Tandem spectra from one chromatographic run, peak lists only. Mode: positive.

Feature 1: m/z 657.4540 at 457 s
|ProductMz|Abundance|
|:-:|:-:|
|657.455|100|
|655.423|8|
|654.491|7|
|645.180|7|
|537.295|5|
|502.288|5|
|408.300|5|
|366.132|6|
|338.107|7|
|337.102|7|
|327.185|5|
|311.295|5|
|306.242|5|
|294.946|5|
|231.066|6|
|227.125|7|
|209.114|6|
|169.021|5|

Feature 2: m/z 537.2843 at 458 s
|ProductMz|Abundance|
|:-:|:-:|
|537.286|100|
|535.397|15|
|535.358|22|
|535.269|91|
|534.362|8|
|531.334|5|
|509.284|6|
|506.234|5|
|449.227|7|
|447.215|15|
|436.253|8|
|435.251|9|
|435.216|6|
|421.238|6|
|420.234|5|
|419.219|4|
|335.217|6|
|282.280|8|

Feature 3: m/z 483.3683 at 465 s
|ProductMz|Abundance|
|:-:|:-:|
|483.374|100|
|481.451|4|
|481.363|78|
|481.263|4|
|480.355|5|
|465.391|4|
|445.312|4|
|289.252|3|
|230.221|4|
|207.060|5|
|190.007|4|
|189.110|5|
|125.096|7|
|121.103|3|
|110.109|4|
|101.093|4|
|97.099|3|
|86.090|3|

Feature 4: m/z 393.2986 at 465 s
|ProductMz|Abundance|
|:-:|:-:|
|393.295|100|
|391.320|4|
|391.221|4|
|350.140|3|
|336.302|5|
|301.064|4|
|288.898|3|
|185.133|5|
|161.132|3|
|158.990|4|
|145.096|4|
|143.073|3|
|133.101|4|
|129.052|4|
|123.035|3|
|107.086|4|
|105.040|4|
|97.063|4|

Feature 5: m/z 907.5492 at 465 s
|ProductMz|Abundance|
|:-:|:-:|
|907.550|100|
|905.548|2|
|904.571|3|
|599.369|2|
|595.635|2|
|537.357|5|
|533.361|3|
|523.368|3|
|481.381|2|
|465.320|3|
|455.353|3|
|447.306|4|
|357.262|3|
|275.093|2|
|242.287|3|
|133.086|2|
|124.998|4|
|85.101|3|

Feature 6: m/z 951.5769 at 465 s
|ProductMz|Abundance|
|:-:|:-:|
|951.579|100|
|947.578|2|
|897.534|2|
|714.702|2|
|679.331|2|
|644.497|2|
|578.391|2|
|535.387|2|
|533.360|3|
|495.061|2|
|490.346|2|
|489.348|2|
|477.375|2|
|460.190|2|
|438.984|2|
|391.243|2|
|164.927|2|
|133.102|2|

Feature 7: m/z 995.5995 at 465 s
|ProductMz|Abundance|
|:-:|:-:|
|995.604|100|
|993.695|2|
|993.328|2|
|992.726|2|
|992.632|2|
|992.199|2|
|688.996|4|
|621.428|2|
|578.391|2|
|534.359|2|
|533.392|2|
|503.241|4|
|489.342|2|
|454.217|3|
|445.326|2|
|357.265|3|
|337.111|2|
|283.266|2|

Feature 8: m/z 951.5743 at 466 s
|ProductMz|Abundance|
|:-:|:-:|
|951.578|100|
|949.680|2|
|949.634|2|
|948.851|2|
|947.645|2|
|611.308|2|
|555.377|1|
|547.254|2|
|539.253|1|
|523.358|3|
|489.332|2|
|415.166|1|
|357.261|2|
|347.247|1|
|339.237|1|
|319.118|1|
|313.235|2|
|185.198|1|

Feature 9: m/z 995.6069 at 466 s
|ProductMz|Abundance|
|:-:|:-:|
|995.607|100|
|993.664|3|
|991.589|2|
|930.634|1|
|716.017|1|
|577.396|3|
|533.360|2|
|489.335|2|
|471.344|2|
|445.311|3|
|415.189|2|
|401.289|2|
|392.792|2|
|314.933|2|
|257.078|2|
|229.214|2|
|133.085|3|
|124.999|2|

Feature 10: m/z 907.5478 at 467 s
|ProductMz|Abundance|
|:-:|:-:|
|907.549|100|
|905.616|2|
|593.321|2|
|490.333|2|
|484.378|2|
|483.381|4|
|481.365|2|
|471.335|2|
|445.316|2|
|431.361|2|
|401.284|2|
|355.224|2|
|290.230|2|
|284.113|2|
|248.222|2|
|187.040|2|
|165.127|2|
|135.086|2|

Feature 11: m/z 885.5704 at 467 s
|ProductMz|Abundance|
|:-:|:-:|
|885.568|100|
|883.596|6|
|883.555|4|
|864.594|7|
|577.404|5|
|534.382|4|
|533.367|16|
|489.341|11|
|471.328|8|
|446.313|4|
|445.315|7|
|427.297|5|
|411.138|8|
|401.286|4|
|367.099|5|
|357.259|6|
|339.241|3|
|323.090|3|

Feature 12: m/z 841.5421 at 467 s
|ProductMz|Abundance|
|:-:|:-:|
|841.543|100|
|820.569|6|
|551.295|5|
|533.366|7|
|490.350|8|
|489.338|18|
|489.289|6|
|446.320|4|
|445.311|6|
|443.308|4|
|437.225|3|
|428.299|4|
|427.298|9|
|401.282|4|
|393.189|3|
|367.111|11|
|339.248|4|
|323.087|7|

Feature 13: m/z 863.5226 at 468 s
|ProductMz|Abundance|
|:-:|:-:|
|863.524|100|
|861.607|2|
|860.619|3|
|860.542|1|
|551.316|2|
|550.377|2|
|531.285|1|
|523.367|2|
|446.308|1|
|445.320|2|
|415.167|1|
|414.326|1|
|345.135|2|
|337.101|1|
|258.160|2|
|213.155|2|
|149.058|1|
|141.162|2|

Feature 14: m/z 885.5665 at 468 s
|ProductMz|Abundance|
|:-:|:-:|
|885.572|100|
|883.597|4|
|864.598|6|
|595.318|6|
|551.301|6|
|533.365|17|
|490.344|4|
|489.340|21|
|445.318|15|
|427.297|3|
|411.140|8|
|402.288|4|
|401.281|5|
|383.280|6|
|367.113|8|
|357.266|4|
|323.089|6|
|117.086|4|

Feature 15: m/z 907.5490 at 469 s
|ProductMz|Abundance|
|:-:|:-:|
|907.548|100|
|905.621|2|
|904.610|1|
|904.551|1|
|903.607|2|
|749.067|1|
|613.219|1|
|490.347|2|
|489.337|2|
|485.345|1|
|484.380|2|
|481.360|2|
|455.358|2|
|445.310|2|
|401.296|2|
|337.097|1|
|229.158|2|
|177.114|2|

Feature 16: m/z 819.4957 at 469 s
|ProductMz|Abundance|
|:-:|:-:|
|819.498|100|
|817.557|2|
|815.614|2|
|619.380|3|
|445.310|3|
|431.754|2|
|415.186|3|
|411.279|2|
|357.270|3|
|337.104|3|
|313.238|2|
|283.021|3|
|233.171|2|
|197.952|2|
|169.122|2|
|160.099|2|
|117.091|2|
|105.023|2|

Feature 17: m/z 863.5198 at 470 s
|ProductMz|Abundance|
|:-:|:-:|
|863.523|100|
|861.812|1|
|861.572|3|
|861.510|1|
|860.589|1|
|665.427|2|
|641.228|1|
|549.379|2|
|523.373|1|
|445.314|2|
|415.182|3|
|401.291|1|
|357.261|1|
|337.110|2|
|273.243|2|
|169.018|2|
|98.985|2|
|85.099|2|

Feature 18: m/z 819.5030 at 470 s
|ProductMz|Abundance|
|:-:|:-:|
|819.500|100|
|817.577|3|
|815.594|2|
|815.518|2|
|795.547|1|
|661.483|1|
|591.543|1|
|509.373|1|
|489.336|2|
|445.317|3|
|401.291|2|
|337.117|2|
|258.719|1|
|178.126|1|
|163.074|1|
|147.116|2|
|141.167|1|
|81.070|1|

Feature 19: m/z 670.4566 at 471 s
|ProductMz|Abundance|
|:-:|:-:|
|670.457|100|
|668.519|18|
|668.484|10|
|667.994|4|
|667.517|25|
|667.455|6|
|659.974|5|
|659.476|6|
|458.336|3|
|447.295|3|
|331.216|3|
|302.212|3|
|233.178|4|
|175.131|4|
|157.104|4|
|117.091|5|
|99.079|3|
|85.104|3|

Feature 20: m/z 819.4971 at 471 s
|ProductMz|Abundance|
|:-:|:-:|
|819.500|100|
|817.472|1|
|816.528|1|
|691.899|1|
|556.177|2|
|445.316|4|
|415.469|1|
|415.188|3|
|401.280|3|
|357.267|2|
|313.241|2|
|313.197|2|
|275.097|1|
|233.203|1|
|222.209|1|
|184.076|2|
|175.150|2|
|152.119|1|

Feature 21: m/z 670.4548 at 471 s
|ProductMz|Abundance|
|:-:|:-:|
|670.457|100|
|668.493|12|
|667.981|13|
|667.515|16|
|667.461|8|
|666.446|4|
|663.915|3|
|659.458|3|
|389.252|3|
|365.130|3|
|331.226|3|
|273.191|3|
|244.166|5|
|215.142|7|
|186.119|3|
|175.133|7|
|117.090|5|
|99.077|3|

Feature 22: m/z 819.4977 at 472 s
|ProductMz|Abundance|
|:-:|:-:|
|819.498|100|
|817.539|2|
|817.453|1|
|816.514|2|
|815.471|2|
|747.441|1|
|720.487|1|
|506.279|2|
|483.353|1|
|479.351|2|
|477.330|2|
|401.284|2|
|365.134|3|
|357.263|4|
|337.099|1|
|313.235|2|
|275.096|2|
|161.134|2|

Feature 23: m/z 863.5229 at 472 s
|ProductMz|Abundance|
|:-:|:-:|
|863.525|100|
|861.596|1|
|859.547|1|
|844.610|1|
|503.227|2|
|490.316|1|
|464.338|1|
|459.208|2|
|401.288|3|
|357.259|2|
|297.209|1|
|261.162|2|
|257.076|2|
|252.083|1|
|197.085|2|
|186.189|1|
|159.119|2|
|125.002|2|

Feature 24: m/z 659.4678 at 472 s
|ProductMz|Abundance|
|:-:|:-:|
|657.406|24|
|621.418|16|
|447.298|28|
|337.106|17|
|331.237|23|
|313.202|21|
|291.217|23|
|273.189|72|
|244.166|46|
|233.170|23|
|215.148|100|
|186.123|62|
|175.132|37|
|117.090|80|
|115.071|24|
|99.078|48|
|87.045|21|
|81.030|40|

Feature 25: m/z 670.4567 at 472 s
|ProductMz|Abundance|
|:-:|:-:|
|670.460|100|
|668.519|16|
|668.483|16|
|668.383|4|
|667.987|6|
|667.503|17|
|667.399|5|
|663.446|4|
|659.974|5|
|563.376|6|
|407.215|5|
|358.265|5|
|302.212|6|
|273.188|6|
|175.130|6|
|117.089|9|
|99.076|5|
|87.042|5|

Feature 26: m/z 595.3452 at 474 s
|ProductMz|Abundance|
|:-:|:-:|
|595.347|100|
|593.593|9|
|593.448|11|
|593.327|81|
|577.465|12|
|569.449|9|
|560.308|9|
|517.334|10|
|421.358|11|
|391.206|17|
|391.170|11|
|338.272|11|
|319.243|11|
|311.312|28|
|310.312|35|
|199.126|12|
|133.087|14|
|124.998|10|

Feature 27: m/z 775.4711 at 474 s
|ProductMz|Abundance|
|:-:|:-:|
|775.473|100|
|773.386|6|
|772.520|2|
|771.501|2|
|677.614|2|
|600.416|2|
|564.502|2|
|459.204|3|
|401.290|2|
|365.135|2|
|364.260|2|
|357.260|3|
|313.235|2|
|293.065|2|
|270.253|2|
|241.153|2|
|147.113|2|
|117.092|2|

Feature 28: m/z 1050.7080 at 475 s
|ProductMz|Abundance|
|:-:|:-:|
|1050.709|100|
|1047.747|11|
|1047.555|9|
|951.583|11|
|733.003|10|
|686.459|16|
|685.443|25|
|597.055|11|
|592.420|13|
|497.379|12|
|493.281|11|
|441.264|10|
|384.265|11|
|366.262|16|
|328.190|24|
|201.127|14|
|199.181|9|
|144.094|9|

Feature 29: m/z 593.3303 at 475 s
|ProductMz|Abundance|
|:-:|:-:|
|593.326|100|
|591.410|13|
|590.907|8|
|590.401|13|
|584.380|8|
|559.454|9|
|540.292|9|
|537.256|9|
|519.254|9|
|491.271|8|
|481.212|8|
|429.652|8|
|423.878|9|
|382.334|8|
|365.134|8|
|310.312|27|
|175.129|9|
|129.057|8|

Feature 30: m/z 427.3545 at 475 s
|ProductMz|Abundance|
|:-:|:-:|
|427.359|100|
|425.389|11|
|425.342|11|
|424.277|9|
|409.344|17|
|392.343|9|
|324.877|9|
|217.194|11|
|207.176|10|
|206.193|10|
|203.179|12|
|175.153|9|
|161.130|12|
|147.116|9|
|146.106|8|
|142.996|8|
|141.078|8|
|133.108|8|

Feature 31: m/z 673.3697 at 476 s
|ProductMz|Abundance|
|:-:|:-:|
|673.372|100|
|671.460|29|
|670.954|73|
|670.453|74|
|669.934|16|
|669.461|15|
|657.423|6|
|640.397|4|
|627.299|5|
|617.314|7|
|435.209|6|
|407.202|11|
|379.242|5|
|286.856|5|
|273.862|4|
|175.128|5|
|87.054|5|
|87.037|4|

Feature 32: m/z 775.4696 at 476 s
|ProductMz|Abundance|
|:-:|:-:|
|775.473|100|
|773.387|3|
|772.482|5|
|693.983|2|
|670.464|2|
|603.599|2|
|587.461|2|
|548.430|2|
|461.329|2|
|453.256|2|
|448.317|2|
|401.287|3|
|357.261|3|
|337.100|4|
|295.227|3|
|201.127|2|
|125.003|3|
|81.028|3|

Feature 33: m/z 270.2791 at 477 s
|ProductMz|Abundance|
|:-:|:-:|
|270.280|100|
|252.235|2|
|251.111|2|
|242.994|2|
|228.237|4|
|215.071|3|
|184.881|3|
|142.947|2|
|141.840|3|
|119.085|3|

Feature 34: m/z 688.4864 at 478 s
|ProductMz|Abundance|
|:-:|:-:|
|688.481|100|
|685.967|18|
|685.511|24|
|685.406|25|
|631.645|21|
|389.262|18|
|357.265|28|
|313.229|24|
|244.139|19|
|233.169|34|
|229.216|27|
|216.066|19|
|177.123|21|
|175.133|37|
|117.089|54|
|101.067|32|
|99.081|32|
|81.030|34|

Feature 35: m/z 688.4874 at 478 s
|ProductMz|Abundance|
|:-:|:-:|
|688.497|53|
|686.505|32|
|685.494|44|
|498.274|21|
|479.260|26|
|395.196|18|
|389.211|16|
|337.096|25|
|273.185|19|
|244.167|20|
|233.178|17|
|186.124|46|
|175.132|100|
|167.093|27|
|141.165|19|
|133.092|23|
|117.089|88|
|99.078|23|

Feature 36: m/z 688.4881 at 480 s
|ProductMz|Abundance|
|:-:|:-:|
|688.491|56|
|686.503|22|
|685.494|38|
|497.278|24|
|445.268|23|
|313.233|33|
|302.207|26|
|291.223|19|
|244.166|30|
|233.174|58|
|215.146|33|
|186.123|43|
|176.136|21|
|175.134|53|
|169.013|25|
|117.090|100|
|87.042|31|
|85.098|26|

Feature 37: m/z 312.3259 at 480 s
|ProductMz|Abundance|
|:-:|:-:|
|312.327|100|
|310.315|7|
|310.175|2|
|294.273|1|
|294.150|1|
|271.286|1|
|270.290|2|
|242.280|1|
|242.236|1|
|201.041|1|
|159.100|1|
|149.059|15|
|128.090|1|
|123.113|1|
|115.965|1|
|105.033|3|
|88.074|7|
|81.070|1|

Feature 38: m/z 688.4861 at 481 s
|ProductMz|Abundance|
|:-:|:-:|
|688.496|17|
|686.527|14|
|685.427|18|
|505.337|14|
|389.250|19|
|332.208|14|
|291.216|29|
|273.187|23|
|255.154|15|
|244.160|29|
|235.158|14|
|233.173|46|
|186.123|48|
|176.136|19|
|175.131|84|
|169.005|14|
|117.089|100|
|81.029|28|

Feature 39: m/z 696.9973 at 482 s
|ProductMz|Abundance|
|:-:|:-:|
|696.997|100|
|695.491|47|
|694.543|45|
|689.500|54|
|688.485|35|
|652.905|32|
|621.404|33|
|563.394|31|
|447.302|32|
|302.204|53|
|273.184|41|
|215.146|35|
|186.125|54|
|175.129|51|
|157.119|30|
|117.086|53|
|87.044|41|
|81.028|44|

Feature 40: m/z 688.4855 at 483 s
|ProductMz|Abundance|
|:-:|:-:|
|685.479|25|
|563.377|26|
|506.332|30|
|505.338|36|
|447.284|24|
|389.256|39|
|313.234|29|
|302.206|23|
|273.186|41|
|244.168|57|
|233.176|67|
|215.147|64|
|186.123|76|
|175.132|67|
|157.108|26|
|117.090|100|
|101.094|32|
|81.030|52|

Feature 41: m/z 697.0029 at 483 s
|ProductMz|Abundance|
|:-:|:-:|
|697.007|100|
|695.475|50|
|689.542|45|
|688.984|30|
|688.484|52|
|593.221|37|
|563.368|39|
|505.350|32|
|448.294|31|
|365.147|33|
|337.090|34|
|302.199|40|
|273.208|34|
|233.177|39|
|215.146|37|
|186.129|60|
|175.132|78|
|117.088|50|

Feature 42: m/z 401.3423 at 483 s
|ProductMz|Abundance|
|:-:|:-:|
|401.342|100|
|399.308|14|
|383.332|11|
|366.323|4|
|291.266|4|
|287.270|3|
|285.264|4|
|253.184|3|
|205.196|3|
|187.144|5|
|175.145|2|
|171.109|3|
|161.134|3|
|157.102|4|
|147.115|4|
|121.099|3|
|111.113|3|
|95.086|6|

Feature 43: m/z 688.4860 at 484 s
|ProductMz|Abundance|
|:-:|:-:|
|685.441|15|
|679.461|19|
|563.377|16|
|505.338|17|
|389.251|29|
|331.222|28|
|313.232|17|
|313.200|14|
|302.207|23|
|273.192|23|
|244.166|37|
|233.175|26|
|215.144|55|
|186.123|62|
|175.132|31|
|118.093|13|
|117.090|100|
|81.029|14|

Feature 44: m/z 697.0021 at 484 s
|ProductMz|Abundance|
|:-:|:-:|
|697.002|100|
|694.467|29|
|693.461|29|
|688.983|48|
|563.375|58|
|561.373|27|
|505.332|30|
|389.224|27|
|311.293|35|
|302.208|53|
|244.172|38|
|215.143|57|
|198.155|35|
|186.122|57|
|175.133|85|
|159.143|30|
|117.091|52|
|99.079|32|

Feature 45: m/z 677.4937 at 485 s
|ProductMz|Abundance|
|:-:|:-:|
|675.470|5|
|667.936|5|
|463.340|5|
|425.322|4|
|401.282|5|
|366.137|24|
|365.136|100|
|357.763|6|
|337.104|43|
|233.178|18|
|184.098|4|
|175.131|31|
|157.125|6|
|118.092|7|
|117.090|23|
|101.100|4|
|100.080|5|
|99.079|6|

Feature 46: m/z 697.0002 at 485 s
|ProductMz|Abundance|
|:-:|:-:|
|696.998|100|
|695.454|26|
|685.440|25|
|679.469|54|
|505.334|32|
|447.294|44|
|418.293|29|
|389.274|29|
|389.249|29|
|302.208|25|
|273.185|44|
|262.192|28|
|255.153|28|
|244.167|33|
|215.141|39|
|175.132|27|
|157.125|33|
|117.091|62|

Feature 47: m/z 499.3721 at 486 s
|ProductMz|Abundance|
|:-:|:-:|
|499.375|100|
|497.828|3|
|497.354|3|
|496.561|7|
|496.366|4|
|472.394|3|
|358.110|3|
|355.234|4|
|313.702|4|
|277.180|3|
|234.085|3|
|199.115|5|
|183.136|3|
|183.090|4|
|182.158|3|
|151.112|4|
|109.099|3|
|81.068|4|

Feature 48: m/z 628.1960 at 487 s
|ProductMz|Abundance|
|:-:|:-:|
|626.370|14|
|625.466|11|
|445.126|27|
|372.099|26|
|371.101|100|
|356.066|17|
|355.067|47|
|299.064|65|
|297.088|12|
|286.010|11|
|285.009|34|
|283.034|11|
|281.049|10|
|266.997|17|
|226.042|24|
|225.042|33|
|223.062|53|
|144.110|10|

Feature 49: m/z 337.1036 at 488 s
|ProductMz|Abundance|
|:-:|:-:|
|337.105|100|
|321.260|1|
|318.368|1|
|315.107|1|
|281.274|1|
|272.845|1|
|196.172|1|
|180.092|1|
|174.023|1|
|154.117|1|
|152.035|1|
|148.093|1|
|131.988|1|
|85.103|1|

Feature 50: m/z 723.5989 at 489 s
|ProductMz|Abundance|
|:-:|:-:|
|723.604|100|
|721.452|3|
|699.505|3|
|685.439|3|
|621.314|4|
|594.325|3|
|593.334|4|
|465.367|3|
|447.296|5|
|415.309|4|
|414.309|4|
|371.276|3|
|365.131|3|
|337.103|5|
|191.140|3|
|157.122|3|
|137.111|3|
|117.085|4|

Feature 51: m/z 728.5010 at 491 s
|ProductMz|Abundance|
|:-:|:-:|
|728.499|100|
|726.527|13|
|726.023|14|
|725.828|5|
|725.613|6|
|725.495|5|
|725.394|5|
|717.500|5|
|430.292|6|
|414.298|11|
|355.248|5|
|339.268|7|
|331.209|5|
|273.195|6|
|186.122|7|
|175.134|15|
|117.089|16|
|108.082|7|

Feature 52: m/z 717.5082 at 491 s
|ProductMz|Abundance|
|:-:|:-:|
|717.508|15|
|715.454|23|
|679.483|15|
|447.296|16|
|418.819|15|
|414.299|67|
|389.240|19|
|337.101|39|
|331.234|18|
|273.186|24|
|239.021|26|
|233.172|23|
|215.145|37|
|186.121|32|
|175.133|61|
|117.089|100|
|115.074|30|
|101.065|15|

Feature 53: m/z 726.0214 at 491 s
|ProductMz|Abundance|
|:-:|:-:|
|726.026|100|
|724.519|37|
|724.395|63|
|723.593|50|
|723.556|40|
|723.489|74|
|723.392|77|
|622.320|22|
|621.340|39|
|593.321|17|
|430.292|60|
|273.186|33|
|244.165|32|
|186.121|33|
|175.135|54|
|157.120|17|
|117.091|95|
|101.094|27|

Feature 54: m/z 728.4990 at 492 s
|ProductMz|Abundance|
|:-:|:-:|
|728.500|100|
|726.524|20|
|726.021|18|
|725.830|3|
|725.483|6|
|717.526|4|
|430.296|5|
|389.247|5|
|365.131|4|
|302.208|4|
|291.213|4|
|273.187|5|
|244.162|3|
|215.147|6|
|186.121|7|
|175.134|5|
|117.091|6|
|115.073|3|

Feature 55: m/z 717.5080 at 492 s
|ProductMz|Abundance|
|:-:|:-:|
|717.510|15|
|679.445|14|
|621.414|21|
|407.301|19|
|349.257|17|
|337.102|14|
|331.207|17|
|291.218|16|
|273.190|30|
|244.165|22|
|233.173|24|
|186.123|32|
|176.135|13|
|175.134|54|
|117.089|100|
|115.075|25|
|101.097|13|
|87.037|12|

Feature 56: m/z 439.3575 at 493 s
|ProductMz|Abundance|
|:-:|:-:|
|439.357|100|
|301.217|1|
|283.244|2|
|275.191|1|
|233.158|2|
|207.176|3|
|191.177|2|
|177.163|3|
|175.111|2|
|173.128|2|
|159.117|2|
|150.098|1|
|149.129|2|
|149.095|3|
|135.109|2|
|123.116|3|
|121.100|3|
|107.041|2|

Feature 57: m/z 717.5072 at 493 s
|ProductMz|Abundance|
|:-:|:-:|
|679.470|14|
|622.411|14|
|563.373|17|
|505.338|18|
|447.295|20|
|389.251|16|
|313.194|22|
|302.206|26|
|273.183|29|
|244.166|30|
|233.170|22|
|215.145|58|
|186.125|44|
|175.132|66|
|117.088|100|
|115.072|17|
|99.079|16|
|81.028|15|

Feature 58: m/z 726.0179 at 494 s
|ProductMz|Abundance|
|:-:|:-:|
|726.021|100|
|724.480|22|
|724.398|27|
|723.588|34|
|723.479|53|
|723.398|68|
|722.587|57|
|717.505|31|
|389.258|19|
|273.694|20|
|273.187|33|
|244.168|31|
|215.145|21|
|186.120|20|
|175.134|46|
|117.089|59|
|115.073|18|
|87.044|21|

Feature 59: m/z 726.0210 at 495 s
|ProductMz|Abundance|
|:-:|:-:|
|726.021|98|
|724.474|27|
|724.393|23|
|723.600|27|
|723.474|52|
|723.391|59|
|722.587|40|
|717.502|25|
|505.338|29|
|331.208|20|
|302.209|32|
|299.730|20|
|233.176|35|
|215.145|33|
|175.131|41|
|157.102|28|
|117.090|100|
|99.081|25|

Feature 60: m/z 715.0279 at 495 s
|ProductMz|Abundance|
|:-:|:-:|
|621.419|51|
|563.371|36|
|505.333|29|
|447.297|30|
|389.250|45|
|291.214|27|
|273.188|30|
|270.703|25|
|244.165|34|
|233.174|39|
|215.147|57|
|186.125|44|
|175.133|91|
|157.124|22|
|117.090|100|
|115.069|37|
|101.093|30|
|87.040|21|

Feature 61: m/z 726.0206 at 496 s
|ProductMz|Abundance|
|:-:|:-:|
|724.481|38|
|724.401|49|
|723.595|25|
|723.517|31|
|723.472|54|
|723.387|67|
|722.583|22|
|718.005|25|
|621.415|40|
|563.379|23|
|357.259|26|
|273.189|25|
|233.172|30|
|204.153|22|
|175.131|53|
|117.090|100|
|115.076|42|
|87.041|25|

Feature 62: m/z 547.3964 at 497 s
|ProductMz|Abundance|
|:-:|:-:|
|545.397|100|
|394.257|39|
|393.262|38|
|337.234|34|
|337.100|59|
|298.349|37|
|250.159|93|
|248.149|26|
|235.128|41|
|221.109|83|
|207.101|57|
|190.127|34|
|189.129|41|
|170.104|20|
|167.105|26|
|152.102|28|
|109.100|23|
|81.065|20|

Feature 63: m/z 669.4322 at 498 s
|ProductMz|Abundance|
|:-:|:-:|
|669.433|100|
|667.463|12|
|666.953|36|
|666.783|4|
|666.507|5|
|666.436|4|
|600.432|4|
|599.426|7|
|599.347|4|
|345.229|6|
|261.168|4|
|233.174|7|
|229.142|8|
|203.129|8|
|145.086|6|
|88.044|4|
|87.042|35|
|81.028|6|

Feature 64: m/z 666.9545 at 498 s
|ProductMz|Abundance|
|:-:|:-:|
|665.437|48|
|665.381|13|
|664.981|10|
|664.543|8|
|664.471|23|
|663.466|17|
|646.451|14|
|600.432|24|
|599.442|11|
|578.098|8|
|355.267|9|
|287.182|18|
|258.164|12|
|229.143|16|
|200.123|16|
|145.086|11|
|117.089|13|
|87.042|100|

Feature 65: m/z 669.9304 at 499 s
|ProductMz|Abundance|
|:-:|:-:|
|669.934|100|
|667.940|18|
|667.455|30|
|667.381|5|
|666.945|21|
|666.863|5|
|666.443|9|
|666.400|6|
|646.417|6|
|599.430|8|
|325.705|5|
|316.196|7|
|311.227|5|
|283.270|10|
|229.139|11|
|203.132|6|
|125.091|6|
|87.043|38|

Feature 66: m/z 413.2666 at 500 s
|ProductMz|Abundance|
|:-:|:-:|
|413.268|100|
|411.337|11|
|399.353|4|
|395.368|6|
|301.144|17|
|273.256|4|
|261.187|5|
|193.125|6|
|186.020|4|
|179.089|6|
|176.115|4|
|171.058|5|
|145.030|4|
|133.101|6|
|109.099|5|
|105.070|5|
|97.052|4|
|82.078|5|

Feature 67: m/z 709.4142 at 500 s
|ProductMz|Abundance|
|:-:|:-:|
|709.414|100|
|707.469|10|
|707.397|39|
|706.471|6|
|654.348|3|
|653.366|4|
|653.333|4|
|651.350|3|
|607.330|3|
|579.283|4|
|393.301|2|
|366.137|10|
|365.138|24|
|337.105|13|
|233.175|3|
|175.126|3|
|161.092|2|
|117.092|4|

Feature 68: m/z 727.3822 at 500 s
|ProductMz|Abundance|
|:-:|:-:|
|725.843|4|
|725.494|5|
|724.484|5|
|724.411|4|
|619.405|3|
|447.288|4|
|414.295|4|
|338.106|16|
|337.104|100|
|273.184|5|
|252.192|3|
|233.178|4|
|186.121|4|
|175.131|4|
|157.100|5|
|117.090|10|
|115.078|5|
|101.095|5|

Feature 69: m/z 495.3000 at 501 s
|ProductMz|Abundance|
|:-:|:-:|
|495.301|100|
|493.545|2|
|493.365|1|
|493.320|1|
|493.236|1|
|492.539|1|
|492.382|1|
|477.392|2|
|427.042|1|
|307.137|1|
|274.787|1|
|271.301|1|
|215.997|1|
|192.118|1|
|169.157|1|
|165.129|1|
|136.011|1|
|131.070|1|

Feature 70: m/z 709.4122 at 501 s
|ProductMz|Abundance|
|:-:|:-:|
|709.413|100|
|707.569|4|
|707.478|8|
|707.400|37|
|706.519|3|
|653.355|11|
|580.264|3|
|579.279|3|
|551.303|3|
|440.311|3|
|375.133|3|
|366.133|5|
|365.137|24|
|357.258|4|
|337.104|7|
|175.135|3|
|117.089|3|
|99.076|3|

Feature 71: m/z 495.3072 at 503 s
|ProductMz|Abundance|
|:-:|:-:|
|495.305|100|
|493.549|4|
|493.369|3|
|493.210|2|
|487.326|2|
|405.927|2|
|327.225|4|
|260.140|3|
|233.086|3|
|215.066|3|
|196.851|2|
|175.151|2|
|161.098|2|
|133.098|3|
|132.105|2|
|118.094|3|
|109.101|2|
|78.975|2|

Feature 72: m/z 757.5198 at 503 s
|ProductMz|Abundance|
|:-:|:-:|
|757.520|100|
|755.544|14|
|755.042|18|
|679.463|2|
|505.331|2|
|447.294|3|
|390.259|2|
|389.247|2|
|365.133|3|
|273.188|1|
|244.169|2|
|233.172|5|
|215.143|3|
|186.123|3|
|175.131|4|
|117.089|4|
|115.077|2|
|81.028|2|

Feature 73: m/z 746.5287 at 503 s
|ProductMz|Abundance|
|:-:|:-:|
|744.846|78|
|743.523|22|
|737.505|18|
|621.421|22|
|505.338|26|
|447.288|55|
|389.247|31|
|302.207|19|
|273.187|37|
|244.165|48|
|233.173|47|
|215.144|61|
|186.119|30|
|175.131|83|
|159.135|18|
|117.089|100|
|99.078|17|
|81.029|20|

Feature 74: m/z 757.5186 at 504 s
|ProductMz|Abundance|
|:-:|:-:|
|757.519|100|
|755.539|16|
|755.039|21|
|754.513|2|
|746.529|2|
|680.470|1|
|621.423|2|
|447.295|2|
|389.259|1|
|365.135|3|
|302.208|2|
|273.186|3|
|233.173|2|
|215.145|3|
|186.127|3|
|175.131|3|
|117.090|7|
|99.079|2|

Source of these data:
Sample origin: Homo sapiens
MS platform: maXis
Run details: material: feces
Data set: Danone fermentation study
Tags: fecal, fermentation, fermented foods
